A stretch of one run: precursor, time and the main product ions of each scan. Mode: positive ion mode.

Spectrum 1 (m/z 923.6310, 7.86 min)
strong (above 25% of base peak): 351.300, 367.297, 369.315, 385.310, 386.307, 403.320
weak (below 25%): 368.298, 370.310, 387.320, 449.265

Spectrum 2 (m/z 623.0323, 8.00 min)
strong (above 25% of base peak): 393.973, 475.993, 477.990, 540.006, 558.018, 623.031
weak (below 25%): 331.950, 415.967, 455.984, 541.016

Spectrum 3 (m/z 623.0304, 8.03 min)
strong (above 25% of base peak): 477.987, 540.008, 558.015, 623.031
weak (below 25%): 331.948, 351.953, 393.967, 415.972, 455.988, 475.996

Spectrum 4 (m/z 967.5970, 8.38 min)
strong (above 25% of base peak): 967.587
weak (below 25%): 95.083, 200.957, 226.949, 362.929, 645.482, 769.483, 770.460, 828.573, 847.630

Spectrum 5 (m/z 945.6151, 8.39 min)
strong (above 25% of base peak): 847.638, 848.648, 865.652, 866.664, 867.671
weak (below 25%): 748.559, 808.587, 809.607, 849.647, 865.537

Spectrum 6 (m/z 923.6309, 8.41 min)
strong (above 25% of base peak): 351.304, 367.300, 369.314, 385.310, 403.312
weak (below 25%): 226.958, 352.306, 370.318, 386.315, 753.624

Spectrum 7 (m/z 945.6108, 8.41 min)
strong (above 25% of base peak): 847.647, 848.650, 865.656, 866.665
weak (below 25%): 748.555, 807.644, 849.615, 865.507, 866.583, 867.679

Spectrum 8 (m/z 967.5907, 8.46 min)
strong (above 25% of base peak): 967.595
weak (below 25%): 200.955, 226.954, 388.856, 420.884, 580.480, 770.497, 828.578, 847.640, 848.626

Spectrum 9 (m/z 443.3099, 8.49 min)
strong (above 25% of base peak): 245.149, 443.308
weak (below 25%): 178.064, 184.897, 203.100, 243.131, 246.150, 263.155, 441.287

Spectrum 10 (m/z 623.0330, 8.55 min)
strong (above 25% of base peak): 393.965, 477.991, 540.002, 558.022, 623.032
weak (below 25%): 331.950, 415.976, 455.978, 475.988, 541.016

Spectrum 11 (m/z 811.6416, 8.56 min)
strong (above 25% of base peak): 184.075
weak (below 25%): 125.003, 146.985, 185.076, 226.959, 624.561, 625.565, 748.570, 749.510, 749.560

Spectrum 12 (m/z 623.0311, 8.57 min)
strong (above 25% of base peak): 477.994, 540.009, 558.015, 623.032
weak (below 25%): 351.954, 393.970, 415.979, 455.995, 475.988, 541.010

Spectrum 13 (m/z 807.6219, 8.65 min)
strong (above 25% of base peak): 184.074
weak (below 25%): 146.985, 185.079, 186.081, 624.566, 625.516, 625.572, 748.551, 749.510, 749.546

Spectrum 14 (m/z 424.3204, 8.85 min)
strong (above 25% of base peak): 396.292, 424.321
weak (below 25%): 184.888, 186.063, 187.066, 188.074, 200.077, 244.856, 396.226, 397.274

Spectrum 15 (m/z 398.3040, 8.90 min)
strong (above 25% of base peak): 370.276, 398.306
weak (below 25%): 135.006, 163.127, 184.892, 187.065, 188.075, 214.090, 216.099, 371.274

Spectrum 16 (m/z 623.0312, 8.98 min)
strong (above 25% of base peak): 216.924, 331.955, 477.990, 540.009, 558.018, 623.026
weak (below 25%): 393.964, 415.970, 455.990, 475.977

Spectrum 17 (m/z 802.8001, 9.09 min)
strong (above 25% of base peak): 184.075, 200.951, 226.952
weak (below 25%): 184.047, 226.884, 265.961, 294.942, 326.887, 430.911, 748.562

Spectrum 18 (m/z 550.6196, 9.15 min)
strong (above 25% of base peak): 550.627
weak (below 25%): 134.983, 158.975, 200.952, 216.105, 218.921, 226.950, 269.863, 296.322, 547.402

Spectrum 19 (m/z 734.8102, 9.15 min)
strong (above 25% of base peak): 158.968, 184.075, 200.955, 226.954
weak (below 25%): 134.995, 190.922, 216.927, 294.939, 326.913, 394.886

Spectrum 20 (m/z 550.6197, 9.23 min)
strong (above 25% of base peak): 550.624
weak (below 25%): 135.014, 142.937, 165.115, 216.925, 226.955, 296.337, 298.285, 298.341

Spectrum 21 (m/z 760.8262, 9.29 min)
strong (above 25% of base peak): 184.073, 216.924, 226.956
weak (below 25%): 158.967, 185.083, 186.079, 200.955, 216.888, 218.920, 352.904

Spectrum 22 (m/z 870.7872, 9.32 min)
strong (above 25% of base peak): 226.952
weak (below 25%): 158.958, 200.956, 294.934, 324.904, 336.945, 362.818, 362.883, 362.933, 430.887

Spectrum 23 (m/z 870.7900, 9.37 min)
strong (above 25% of base peak): 158.966, 226.953
weak (below 25%): 200.952, 216.923, 326.904, 362.930, 394.875, 430.921, 748.566, 868.634

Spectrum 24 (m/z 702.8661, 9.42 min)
strong (above 25% of base peak): 158.968, 226.953
weak (below 25%): 184.879, 200.959, 216.924, 218.920, 227.950, 294.864, 294.936, 362.925

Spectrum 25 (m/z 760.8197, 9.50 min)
strong (above 25% of base peak): 158.966, 184.073, 216.922, 226.951, 352.895
weak (below 25%): 200.954, 216.892, 218.920, 227.956, 362.930

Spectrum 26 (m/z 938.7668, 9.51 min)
strong (above 25% of base peak): 226.952
weak (below 25%): 158.971, 200.952, 216.925, 270.979, 294.938, 336.897, 362.928, 430.909, 801.468

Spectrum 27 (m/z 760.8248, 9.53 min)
strong (above 25% of base peak): 184.075, 216.925, 226.951
weak (below 25%): 158.965, 200.946, 200.966, 218.923, 294.938, 352.906, 420.882

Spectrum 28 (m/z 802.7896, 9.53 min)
strong (above 25% of base peak): 200.952, 226.950
weak (below 25%): 135.003, 158.963, 216.919, 270.969, 362.928, 430.892, 433.299, 681.516

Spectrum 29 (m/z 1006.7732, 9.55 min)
strong (above 25% of base peak): 226.953, 362.923
weak (below 25%): 158.963, 200.956, 216.913, 270.963, 352.901, 430.912, 530.845, 566.896

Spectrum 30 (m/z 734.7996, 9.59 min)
strong (above 25% of base peak): 158.964, 226.952
weak (below 25%): 200.950, 216.923, 226.896, 270.977, 284.959, 326.900, 336.938, 362.920

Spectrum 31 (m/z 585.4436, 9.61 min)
strong (above 25% of base peak): 585.441
weak (below 25%): 148.006, 158.966, 175.034, 175.936, 175.957, 176.060, 216.926, 226.950, 529.386

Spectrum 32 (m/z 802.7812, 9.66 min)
strong (above 25% of base peak): 158.965, 226.951
weak (below 25%): 184.072, 200.953, 216.921, 294.926, 362.927, 430.904, 433.299, 681.522

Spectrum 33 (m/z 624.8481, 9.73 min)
strong (above 25% of base peak): 216.923, 226.952, 622.030
weak (below 25%): 158.964, 200.955, 218.920, 477.993, 540.010, 541.009, 623.034

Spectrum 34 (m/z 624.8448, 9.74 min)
strong (above 25% of base peak): 216.924, 226.952, 622.028
weak (below 25%): 158.965, 218.918, 393.963, 539.972, 540.014, 558.018, 623.023

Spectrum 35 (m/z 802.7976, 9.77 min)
strong (above 25% of base peak): 226.952
weak (below 25%): 158.967, 184.074, 200.953, 216.920, 270.973, 294.928, 362.918, 433.280, 681.550

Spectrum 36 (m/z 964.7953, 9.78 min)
strong (above 25% of base peak): 226.953, 352.893
weak (below 25%): 158.965, 200.953, 216.931, 299.181, 354.889, 362.927, 420.871, 422.884

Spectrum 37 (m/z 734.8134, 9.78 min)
strong (above 25% of base peak): 158.968, 226.952
weak (below 25%): 158.936, 200.955, 216.919, 227.932, 270.977, 362.922, 392.875, 460.874

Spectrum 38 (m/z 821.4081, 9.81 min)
strong (above 25% of base peak): 226.952, 685.434, 686.437
weak (below 25%): 216.925, 362.929, 480.843, 685.358, 686.373, 687.443, 703.451

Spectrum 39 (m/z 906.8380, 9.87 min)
strong (above 25% of base peak): 226.952, 362.928, 430.916
weak (below 25%): 158.963, 200.943, 216.918, 227.955, 294.941, 363.929, 498.897

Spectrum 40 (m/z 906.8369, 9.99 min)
strong (above 25% of base peak): 226.952, 362.920, 430.916
weak (below 25%): 109.103, 158.966, 200.954, 227.954, 270.984, 294.941, 498.898

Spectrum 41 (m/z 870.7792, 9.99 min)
strong (above 25% of base peak): 158.970, 226.951
weak (below 25%): 200.955, 218.922, 270.972, 294.941, 336.925, 362.919, 430.917, 802.488

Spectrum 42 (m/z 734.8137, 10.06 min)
strong (above 25% of base peak): 158.967, 226.952
weak (below 25%): 135.000, 200.944, 227.960, 259.973, 270.958, 270.979, 294.939, 362.928

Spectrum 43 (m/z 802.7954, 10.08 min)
strong (above 25% of base peak): 226.951
weak (below 25%): 158.970, 184.074, 200.957, 216.926, 270.940, 270.977, 294.932, 362.930, 430.918

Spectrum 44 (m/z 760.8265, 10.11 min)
strong (above 25% of base peak): 158.971, 184.076, 216.926, 226.950
weak (below 25%): 200.953, 218.917, 270.963, 352.898, 430.923, 692.514

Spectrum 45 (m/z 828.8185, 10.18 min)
strong (above 25% of base peak): 158.965, 216.924, 226.951, 352.896
weak (below 25%): 200.951, 218.920, 227.956, 336.907, 362.919, 420.880

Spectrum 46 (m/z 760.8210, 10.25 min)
strong (above 25% of base peak): 184.074, 216.924, 226.955
weak (below 25%): 158.966, 200.951, 218.922, 270.972, 352.891, 362.921, 420.892

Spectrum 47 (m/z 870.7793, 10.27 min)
strong (above 25% of base peak): 158.964, 226.951
weak (below 25%): 200.956, 216.925, 270.981, 294.934, 362.908, 362.933, 396.924, 430.893

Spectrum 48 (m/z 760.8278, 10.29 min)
strong (above 25% of base peak): 184.076, 216.924, 226.952
weak (below 25%): 158.966, 200.951, 218.923, 270.982, 284.915, 362.928, 420.884

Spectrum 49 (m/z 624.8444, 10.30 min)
strong (above 25% of base peak): 216.926, 622.028
weak (below 25%): 158.962, 200.949, 226.953, 455.983, 475.988, 540.012, 558.024, 623.044

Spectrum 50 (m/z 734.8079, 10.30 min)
strong (above 25% of base peak): 158.970, 226.952
weak (below 25%): 135.008, 200.952, 227.962, 270.976, 294.941, 362.927, 394.978, 430.916

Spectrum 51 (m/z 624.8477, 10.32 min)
strong (above 25% of base peak): 216.925, 226.954, 540.012, 622.029
weak (below 25%): 158.966, 200.951, 477.996, 558.031, 621.908, 623.017

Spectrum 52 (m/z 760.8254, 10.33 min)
strong (above 25% of base peak): 216.924, 226.953
weak (below 25%): 158.970, 184.077, 200.951, 218.923, 294.943, 336.932, 352.887, 362.925

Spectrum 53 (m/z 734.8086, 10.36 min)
strong (above 25% of base peak): 158.963, 226.952
weak (below 25%): 184.070, 200.948, 227.950, 256.953, 268.954, 270.973, 327.218, 362.925

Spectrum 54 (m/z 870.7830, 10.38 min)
strong (above 25% of base peak): 226.951, 362.924
weak (below 25%): 158.965, 200.952, 270.984, 294.923, 311.928, 394.892, 430.871, 430.911

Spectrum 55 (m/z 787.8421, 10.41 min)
strong (above 25% of base peak): 184.074, 226.952
weak (below 25%): 158.965, 200.952, 216.924, 227.956, 243.926, 243.946, 244.974, 270.971

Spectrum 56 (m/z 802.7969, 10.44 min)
strong (above 25% of base peak): 226.953
weak (below 25%): 158.943, 158.965, 200.955, 216.926, 226.899, 260.972, 362.913, 363.936, 430.910

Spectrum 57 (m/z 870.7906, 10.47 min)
strong (above 25% of base peak): 226.953
weak (below 25%): 158.967, 200.943, 226.908, 227.955, 294.939, 336.930, 362.888, 362.928, 430.900

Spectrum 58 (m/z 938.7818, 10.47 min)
strong (above 25% of base peak): 226.954, 362.925
weak (below 25%): 158.964, 270.971, 294.932, 326.901, 362.885, 394.885, 430.910, 464.896

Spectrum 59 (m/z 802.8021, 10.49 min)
strong (above 25% of base peak): 226.953
weak (below 25%): 158.964, 200.952, 226.890, 270.984, 294.942, 324.902, 362.889, 362.923, 430.913

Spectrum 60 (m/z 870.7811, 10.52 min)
strong (above 25% of base peak): 158.963, 226.948, 362.926
weak (below 25%): 200.949, 270.984, 294.938, 336.924, 363.937, 430.910, 868.698

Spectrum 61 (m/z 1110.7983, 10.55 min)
strong (above 25% of base peak): 158.965, 226.951, 362.926, 430.910, 498.891, 702.877
weak (below 25%): 294.940, 566.882, 634.870, 770.861

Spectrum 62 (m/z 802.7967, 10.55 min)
strong (above 25% of base peak): 226.953
weak (below 25%): 135.003, 158.967, 200.950, 270.980, 294.939, 324.895, 362.927, 430.909, 460.866

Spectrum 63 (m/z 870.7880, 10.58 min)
strong (above 25% of base peak): 226.954, 362.926
weak (below 25%): 135.006, 158.968, 200.952, 270.972, 294.945, 430.921, 460.875, 868.708

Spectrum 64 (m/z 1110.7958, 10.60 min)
strong (above 25% of base peak): 226.954, 362.921, 430.905, 498.899, 566.901
weak (below 25%): 158.971, 200.954, 270.983, 294.939, 702.851

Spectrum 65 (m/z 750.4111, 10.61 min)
strong (above 25% of base peak): 226.953, 709.386, 710.386, 711.385
weak (below 25%): 135.002, 158.966, 216.922, 270.971, 711.299, 712.375

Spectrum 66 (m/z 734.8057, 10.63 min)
strong (above 25% of base peak): 158.964, 226.952
weak (below 25%): 132.989, 200.953, 227.958, 256.908, 270.976, 294.942, 362.924, 420.870

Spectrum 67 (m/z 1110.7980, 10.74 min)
strong (above 25% of base peak): 226.951, 362.927, 430.913, 498.900, 566.889
weak (below 25%): 158.966, 294.937, 363.940, 634.863, 702.835

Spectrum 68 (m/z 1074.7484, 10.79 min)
strong (above 25% of base peak): 226.953, 362.926
weak (below 25%): 158.966, 216.922, 256.963, 394.890, 430.912, 462.879, 498.874, 498.910

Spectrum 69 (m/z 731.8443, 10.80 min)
strong (above 25% of base peak): 158.966, 226.951
weak (below 25%): 128.959, 200.957, 218.917, 270.989, 294.932, 362.922, 392.884, 393.002

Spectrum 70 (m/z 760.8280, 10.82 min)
strong (above 25% of base peak): 216.923, 226.951
weak (below 25%): 158.966, 184.069, 200.950, 270.972, 294.939, 352.894, 362.922, 420.880

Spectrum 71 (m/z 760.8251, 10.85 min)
strong (above 25% of base peak): 216.922, 226.953
weak (below 25%): 158.967, 200.953, 218.921, 284.910, 294.941, 336.929, 352.899, 362.910

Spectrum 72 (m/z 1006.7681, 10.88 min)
strong (above 25% of base peak): 226.954, 430.912
weak (below 25%): 158.972, 200.957, 294.900, 294.939, 362.904, 362.927, 430.858, 702.834

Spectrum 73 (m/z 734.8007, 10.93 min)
strong (above 25% of base peak): 158.966, 226.951
weak (below 25%): 200.958, 226.899, 227.953, 256.970, 294.945, 324.896, 362.923, 392.889

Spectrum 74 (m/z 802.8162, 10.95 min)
strong (above 25% of base peak): 226.952
weak (below 25%): 158.964, 184.072, 227.962, 243.945, 256.946, 294.939, 362.923, 392.854, 430.909

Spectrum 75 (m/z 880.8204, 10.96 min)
strong (above 25% of base peak): 200.949, 226.951, 270.982
weak (below 25%): 135.005, 158.961, 336.907, 336.927, 338.973, 362.927, 406.952

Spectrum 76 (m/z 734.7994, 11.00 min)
strong (above 25% of base peak): 226.952
weak (below 25%): 158.969, 176.076, 200.951, 216.925, 227.949, 294.941, 310.937, 362.933, 363.937

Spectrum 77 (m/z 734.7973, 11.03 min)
strong (above 25% of base peak): 226.951
weak (below 25%): 158.966, 200.952, 256.964, 270.978, 294.930, 362.927, 397.065, 430.859, 430.911

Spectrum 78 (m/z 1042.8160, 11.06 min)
strong (above 25% of base peak): 226.952, 362.927, 430.917, 498.907
weak (below 25%): 294.911, 294.949, 502.861, 566.895, 634.865, 702.877

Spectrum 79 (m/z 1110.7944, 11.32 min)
strong (above 25% of base peak): 226.951, 362.927, 430.913, 498.899
weak (below 25%): 158.966, 294.950, 431.900, 566.885, 634.879, 770.878

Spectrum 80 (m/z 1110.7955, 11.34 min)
strong (above 25% of base peak): 226.951, 362.925, 430.919, 498.897, 566.890
weak (below 25%): 158.968, 294.939, 430.838, 634.878, 702.869

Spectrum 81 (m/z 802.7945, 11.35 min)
strong (above 25% of base peak): 226.952
weak (below 25%): 158.964, 226.886, 227.951, 270.977, 294.946, 325.003, 362.923, 430.909, 498.901

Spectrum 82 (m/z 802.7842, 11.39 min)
strong (above 25% of base peak): 226.953
weak (below 25%): 158.967, 162.052, 270.003, 270.977, 294.941, 362.934, 392.890, 430.911, 500.896

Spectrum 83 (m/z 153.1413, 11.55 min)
strong (above 25% of base peak): 153.139
weak (below 25%): 97.065, 107.071, 123.089, 125.113, 126.113, 135.086

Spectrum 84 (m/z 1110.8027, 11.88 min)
strong (above 25% of base peak): 226.953, 362.925, 430.916, 498.905, 566.889
weak (below 25%): 158.966, 294.934, 431.918, 634.855, 634.886

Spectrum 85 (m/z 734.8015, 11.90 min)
strong (above 25% of base peak): 226.953
weak (below 25%): 135.000, 158.966, 200.945, 256.960, 269.986, 294.928, 362.916, 430.904, 479.164

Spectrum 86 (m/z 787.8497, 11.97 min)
strong (above 25% of base peak): 158.969, 226.951, 243.939
weak (below 25%): 107.972, 184.077, 226.906, 294.924, 312.045, 315.002, 430.910

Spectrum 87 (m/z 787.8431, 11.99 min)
strong (above 25% of base peak): 226.950, 243.940, 362.922
weak (below 25%): 158.961, 200.952, 244.978, 270.984, 312.033, 315.002, 447.915

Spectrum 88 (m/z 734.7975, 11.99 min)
strong (above 25% of base peak): 158.966, 226.953
weak (below 25%): 191.065, 228.961, 242.932, 243.940, 256.952, 270.982, 294.929, 362.922

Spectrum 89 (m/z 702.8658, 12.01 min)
strong (above 25% of base peak): 158.965, 226.951
weak (below 25%): 156.991, 200.958, 227.944, 228.957, 294.939, 362.924, 430.888, 430.917

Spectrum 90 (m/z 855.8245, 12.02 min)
strong (above 25% of base peak): 226.952
weak (below 25%): 135.006, 158.965, 243.926, 270.972, 294.929, 362.932, 379.913, 430.898, 447.884

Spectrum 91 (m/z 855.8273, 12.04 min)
strong (above 25% of base peak): 226.953
weak (below 25%): 227.952, 243.943, 270.967, 294.932, 362.930, 379.915, 430.900, 447.898, 600.202

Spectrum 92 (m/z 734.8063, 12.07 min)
strong (above 25% of base peak): 158.964, 226.950
weak (below 25%): 184.079, 227.955, 243.941, 256.958, 294.935, 324.896, 362.931, 430.898

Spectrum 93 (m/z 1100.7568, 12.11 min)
strong (above 25% of base peak): 226.952, 430.913
weak (below 25%): 158.967, 200.953, 270.977, 294.944, 362.916, 420.882, 498.905, 624.859

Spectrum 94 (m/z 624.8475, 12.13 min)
strong (above 25% of base peak): 622.029
weak (below 25%): 158.966, 200.955, 216.919, 226.949, 455.972, 477.977, 540.008, 622.978, 623.037

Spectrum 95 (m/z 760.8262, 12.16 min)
strong (above 25% of base peak): 184.074, 200.952, 216.925, 226.951
weak (below 25%): 158.946, 158.967, 218.921, 243.933, 287.036, 336.915

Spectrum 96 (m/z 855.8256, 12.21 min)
strong (above 25% of base peak): 226.953
weak (below 25%): 158.963, 200.948, 243.941, 310.936, 336.921, 362.918, 378.922, 379.919, 447.898

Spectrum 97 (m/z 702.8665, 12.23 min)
strong (above 25% of base peak): 226.952
weak (below 25%): 158.966, 227.954, 228.954, 294.940, 362.924, 430.911

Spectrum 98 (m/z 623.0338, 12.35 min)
strong (above 25% of base peak): 477.992, 540.008, 558.019, 623.033
weak (below 25%): 289.941, 393.971, 413.977, 415.969, 455.980, 475.992

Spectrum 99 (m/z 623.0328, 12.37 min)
strong (above 25% of base peak): 475.991, 477.991, 540.005, 623.035
weak (below 25%): 351.955, 393.972, 413.978, 455.989, 541.007, 558.018

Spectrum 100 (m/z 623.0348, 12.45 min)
strong (above 25% of base peak): 455.985, 477.987, 540.007, 558.016, 623.030
weak (below 25%): 393.967, 413.976, 415.970, 475.994, 541.010

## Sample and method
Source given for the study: animalia
Acquired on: maXis
Preparation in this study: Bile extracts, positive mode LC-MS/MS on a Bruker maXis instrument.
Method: positive mode LC-MS/MS, maXis
Material: bile
Study: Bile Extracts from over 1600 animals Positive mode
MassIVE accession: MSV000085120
